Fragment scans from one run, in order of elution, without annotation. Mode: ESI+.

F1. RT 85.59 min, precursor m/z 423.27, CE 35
244.30:46 262.19:59 276.16:26 278.15:44 290.18:25 304.34:42 306.29:28 320.12:61 326.39:29 328.23:44 352.23:108 360.43:29 364.30:29 370.31:210 375.25:25 388.23:563 406.17:999 407.12:90

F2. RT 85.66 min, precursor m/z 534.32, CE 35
375.38:34 393.25:999 491.19:25 516.23:124

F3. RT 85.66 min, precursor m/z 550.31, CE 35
391.32:76 409.28:27 460.34:28 532.14:999

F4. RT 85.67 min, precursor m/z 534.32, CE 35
376.29:21 393.49:159 394.33:999 474.18:21 517.29:137

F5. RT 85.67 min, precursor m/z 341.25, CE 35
120.98:51 135.01:68 149.06:23 186.98:21 231.12:53 245.17:25 247.20:73 259.15:21 299.30:30 305.26:45 323.22:999

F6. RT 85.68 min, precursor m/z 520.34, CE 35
184.02:370 502.34:999 502.97:25

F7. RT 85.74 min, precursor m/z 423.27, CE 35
243.20:27 259.25:52 261.18:103 277.26:51 291.11:28 303.25:36 305.36:24 307.18:30 309.32:23 315.23:31 325.21:39 333.23:33 341.40:28 345.24:27 351.32:76 369.24:241 387.21:453 405.25:999

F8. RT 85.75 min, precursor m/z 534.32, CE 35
376.38:36 393.34:190 394.29:999 517.30:131

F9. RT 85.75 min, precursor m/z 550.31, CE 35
391.31:75 409.30:44 451.25:23 460.61:22 532.16:999

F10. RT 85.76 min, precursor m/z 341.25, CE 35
106.89:20 109.03:21 120.95:49 134.98:70 231.17:60 245.17:29 247.25:87 299.23:24 305.25:25 323.23:999

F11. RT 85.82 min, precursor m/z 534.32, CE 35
376.33:33 393.51:140 394.31:999 517.37:149

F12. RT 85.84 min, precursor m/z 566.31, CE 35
269.24:371 287.20:671 299.18:52 309.63:77 310.36:91 312.27:221 327.25:999 349.22:81 392.35:176 410.10:680 425.28:437 432.31:305 450.14:176 467.13:61 468.08:342 547.71:132 548.34:116 549.37:80

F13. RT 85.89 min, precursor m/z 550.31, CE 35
365.20:25 392.23:40 410.32:61 435.35:34 452.30:28 495.41:44 504.89:23 532.56:315 533.18:999

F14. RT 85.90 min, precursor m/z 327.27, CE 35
129.08:36 129.95:40 138.22:21 142.99:23 213.38:22 214.12:50 227.21:26 228.10:34 250.29:63 282.24:78 292.13:35 297.10:33 310.16:999 310.99:23

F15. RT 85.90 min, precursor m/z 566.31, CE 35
269.13:223 281.42:112 287.18:678 312.34:94 327.27:999 392.27:236 410.22:839 425.36:488 431.53:59 432.24:250 450.16:308 467.95:371 531.32:87 537.97:121 547.89:155 548.71:66 549.36:102 558.14:74

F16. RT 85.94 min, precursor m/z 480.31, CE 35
213.21:24 308.50:31 339.35:762 417.58:21 419.12:50 445.48:31 462.10:999

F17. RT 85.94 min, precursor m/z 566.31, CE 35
269.05:119 282.19:112 287.24:999 309.26:89 309.88:64 312.21:150 327.26:805 392.18:175 410.14:969 425.20:389 432.32:146 450.08:282 468.11:258 489.26:61 531.67:73 534.21:67 547.53:194 548.40:217

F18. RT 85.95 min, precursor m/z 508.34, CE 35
184.00:298 388.45:43 490.43:999

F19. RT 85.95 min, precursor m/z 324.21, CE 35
211.98:29 268.12:999 306.30:21

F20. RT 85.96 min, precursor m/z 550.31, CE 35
392.39:32 410.44:26 515.28:39 533.23:999

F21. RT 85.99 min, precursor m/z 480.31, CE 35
308.35:28 339.29:665 419.14:116 462.25:999

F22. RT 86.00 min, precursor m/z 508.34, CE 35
184.06:294 258.13:20 388.45:66 389.32:28 490.36:999

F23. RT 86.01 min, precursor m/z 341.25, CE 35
108.91:32 120.92:21 122.96:34 135.05:20 145.04:24 163.05:32 165.11:27 209.15:36 221.09:114 247.28:32 263.09:64 273.13:23 287.18:23 297.10:22 307.19:72 325.27:999

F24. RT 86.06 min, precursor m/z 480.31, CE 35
339.29:762 419.06:70 462.16:999

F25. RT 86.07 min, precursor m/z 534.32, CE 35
349.31:25 375.25:35 393.31:999 473.20:30 491.10:25 516.31:145

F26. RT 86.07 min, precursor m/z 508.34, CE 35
184.04:358 388.51:41 490.45:999

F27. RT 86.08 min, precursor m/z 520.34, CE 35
184.03:280 502.41:999

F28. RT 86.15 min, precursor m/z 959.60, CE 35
339.19:330 462.22:183 480.23:999 518.42:146 586.24:28 590.59:50 601.21:58 612.57:81 678.49:33 681.33:42 686.34:55 703.64:54 709.44:63 791.41:91 795.44:52 897.49:336 898.49:298 923.19:53

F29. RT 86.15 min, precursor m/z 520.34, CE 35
184.07:375 477.20:23 502.27:999

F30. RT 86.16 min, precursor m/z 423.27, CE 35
204.67:127 244.23:279 259.25:189 260.14:210 261.21:345 262.21:583 278.18:112 280.31:157 316.17:189 327.90:104 334.29:148 342.23:191 352.24:217 358.36:136 370.36:709 388.19:362 406.29:999 407.11:275

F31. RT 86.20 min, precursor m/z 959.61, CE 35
339.38:398 457.33:55 462.24:319 479.57:145 480.33:999 524.56:67 653.22:51 723.54:41 755.55:55 769.41:24 801.53:26 815.23:44 841.30:21 847.56:89 874.25:35 897.41:62 940.58:87

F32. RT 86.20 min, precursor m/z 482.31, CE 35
339.30:130 340.42:169 341.38:538 421.21:52 462.25:36 463.57:113 464.21:999 465.18:32

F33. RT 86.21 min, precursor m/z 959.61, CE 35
339.44:297 340.11:311 429.19:74 444.14:59 462.16:311 463.37:129 480.22:999 481.26:973 493.78:81 501.66:69 654.24:111 738.34:101 796.25:184 877.29:63 892.17:63 899.27:100 941.99:140 942.87:140

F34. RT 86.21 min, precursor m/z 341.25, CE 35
106.90:23 108.99:21 121.01:56 134.99:66 149.07:27 173.11:24 187.13:21 231.05:24 245.08:35 247.15:82 299.32:35 305.17:42 323.21:999

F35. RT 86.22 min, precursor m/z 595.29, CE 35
243.06:166 316.98:116 335.34:999 433.33:174 443.10:132 468.53:355 492.93:197 498.48:177 512.54:126 523.41:300 535.54:134 554.04:231 559.30:336 561.66:110 563.27:205 564.29:130 576.86:916 577.57:797

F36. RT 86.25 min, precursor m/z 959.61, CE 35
339.26:200 462.27:271 480.25:999 572.29:27 593.15:21 597.45:42 739.18:26 853.37:37 871.79:45 888.83:34 898.13:90 899.69:36 940.78:30 943.06:20

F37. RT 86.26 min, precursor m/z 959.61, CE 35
339.43:179 340.51:49 462.07:96 463.46:57 480.15:999 481.20:500 659.20:45 858.81:21 897.80:39 898.79:26

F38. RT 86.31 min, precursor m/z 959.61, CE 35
339.42:187 340.51:40 462.41:223 463.39:42 480.18:999 481.20:415 561.52:32 568.19:38 616.53:23 788.44:43 899.30:30 942.42:58 943.52:30

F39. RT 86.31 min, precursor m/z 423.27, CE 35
144.91:97 159.08:89 161.04:95 163.05:97 172.99:131 241.10:256 243.19:358 259.23:288 261.11:532 277.19:167 279.17:221 315.34:248 333.27:135 357.24:188 369.35:566 387.38:385 404.64:103 405.38:999

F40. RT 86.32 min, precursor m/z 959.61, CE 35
305.21:62 419.54:137 425.08:65 459.45:94 462.16:91 463.61:119 480.20:445 481.21:999 482.32:221 493.06:57 605.27:74 623.08:95 624.16:109 865.55:62 881.35:60 902.23:196 904.54:114 943.34:165

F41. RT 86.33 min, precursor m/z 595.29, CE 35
209.29:87 243.06:111 297.54:146 309.77:101 317.06:95 335.22:768 351.27:87 395.30:84 404.32:122 508.17:92 515.73:123 527.45:203 539.62:98 541.27:231 559.20:152 576.33:311 577.12:999 580.18:114

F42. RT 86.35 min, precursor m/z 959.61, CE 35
339.21:80 340.44:191 341.48:80 462.45:82 463.31:77 464.03:36 480.15:999 481.24:416 482.08:254 545.24:46 606.29:104 697.46:75 809.61:29 826.44:68 881.47:42 887.49:65 917.55:33 943.42:97

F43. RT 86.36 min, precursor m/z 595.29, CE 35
325.66:126 331.08:74 335.31:999 371.44:106 386.20:93 407.40:88 472.16:101 479.35:83 496.00:90 503.15:88 523.43:292 541.11:79 551.15:95 559.37:319 566.41:105 576.74:485 577.41:694 587.09:116

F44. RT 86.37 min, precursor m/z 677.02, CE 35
303.17:131 323.30:198 326.41:118 443.25:126 477.82:287 487.55:135 535.56:174 536.64:282 556.14:169 561.42:266 570.42:250 578.61:120 585.25:188 615.32:286 640.56:185 644.52:177 658.82:999 659.52:334

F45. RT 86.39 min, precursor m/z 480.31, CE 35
339.31:708 419.23:78 462.14:999

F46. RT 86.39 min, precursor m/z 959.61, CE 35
340.43:172 341.20:121 373.51:47 464.29:136 480.19:368 481.30:999 482.23:536 488.15:53 622.96:26 847.27:26 881.86:82 889.92:50 899.56:67 900.61:134 903.53:104 929.29:82 942.70:41 943.42:120

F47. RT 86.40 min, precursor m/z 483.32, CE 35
266.24:25 337.24:21 340.32:332 341.25:158 342.39:502 421.98:95 463.21:72 464.19:59 465.29:999

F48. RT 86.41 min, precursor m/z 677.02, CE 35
267.31:218 345.01:113 406.99:203 431.94:302 457.52:113 489.33:147 503.40:91 531.30:127 533.40:134 559.31:127 578.47:163 589.51:191 595.18:152 608.98:123 630.73:116 645.18:92 658.93:999 668.09:155

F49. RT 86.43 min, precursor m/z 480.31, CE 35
339.33:702 419.14:76 462.11:999

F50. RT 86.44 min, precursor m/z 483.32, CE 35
311.56:28 340.23:264 341.40:150 342.36:397 409.20:33 421.18:29 422.12:21 442.13:33 447.12:20 463.24:69 465.20:999

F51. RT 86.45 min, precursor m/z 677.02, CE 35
278.18:294 394.29:245 455.16:255 460.30:325 470.20:342 479.46:281 545.03:418 553.50:394 575.25:258 578.10:389 583.69:254 591.40:398 617.30:285 651.10:853 658.48:448 659.28:999 665.80:244 669.46:388

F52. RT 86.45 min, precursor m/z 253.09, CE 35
122.91:63 128.97:133 133.09:48 140.99:58 150.89:999 151.98:74 169.10:52 184.99:84 193.00:56 195.12:65 196.93:81 207.03:55 210.99:70 217.07:78 225.09:133 235.08:453 238.01:235 253.12:344

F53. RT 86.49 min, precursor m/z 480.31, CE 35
339.27:762 419.10:82 462.13:999

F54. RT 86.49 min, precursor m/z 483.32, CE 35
339.26:36 340.24:183 341.34:105 342.29:382 351.03:25 420.95:31 422.09:42 463.23:53 465.28:999

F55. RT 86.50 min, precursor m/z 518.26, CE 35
179.94:44 184.04:398 253.09:49 254.11:90 290.49:21 406.24:23 417.28:24 457.24:366 459.51:20 475.20:999 482.34:26 482.98:26 487.08:102 500.34:625 501.46:35

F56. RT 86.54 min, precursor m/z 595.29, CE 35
288.36:247 296.45:174 335.61:273 336.33:999 366.62:287 370.00:233 388.38:205 457.52:193 468.46:183 542.30:316 560.56:233 567.94:242 578.11:850 578.75:358 579.48:226 580.41:221 581.37:347 582.25:472

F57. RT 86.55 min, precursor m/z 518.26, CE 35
179.83:35 184.10:277 199.10:34 253.19:81 254.14:44 294.31:21 413.11:21 431.15:43 443.44:22 454.85:40 457.27:455 465.10:25 472.59:52 475.25:999 487.32:74 500.36:664

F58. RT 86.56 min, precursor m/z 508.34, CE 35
183.90:358 339.29:25 388.45:55 434.16:20 472.34:20 480.12:149 490.41:999

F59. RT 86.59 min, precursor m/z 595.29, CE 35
173.13:191 211.45:172 237.01:206 307.08:157 335.21:158 336.24:999 370.36:157 432.42:348 506.13:148 524.31:202 532.36:412 547.30:331 568.23:214 577.86:565 578.57:396 580.74:158 582.34:472 586.64:206

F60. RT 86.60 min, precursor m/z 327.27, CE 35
128.82:28 129.91:34 142.24:28 144.12:21 213.09:31 214.06:45 228.23:46 250.23:47 282.20:63 292.22:55 310.18:999

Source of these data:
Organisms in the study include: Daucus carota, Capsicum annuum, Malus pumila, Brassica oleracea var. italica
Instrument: LTQ-FT (Thermo Fisher Scientific)
Sample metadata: tissue: shoot; isolate: KDRI2022_SE62_KP005; organism: Brassica rapa var. pekinensis
Title: LC-MS analysis of 15 vegetables and fruits
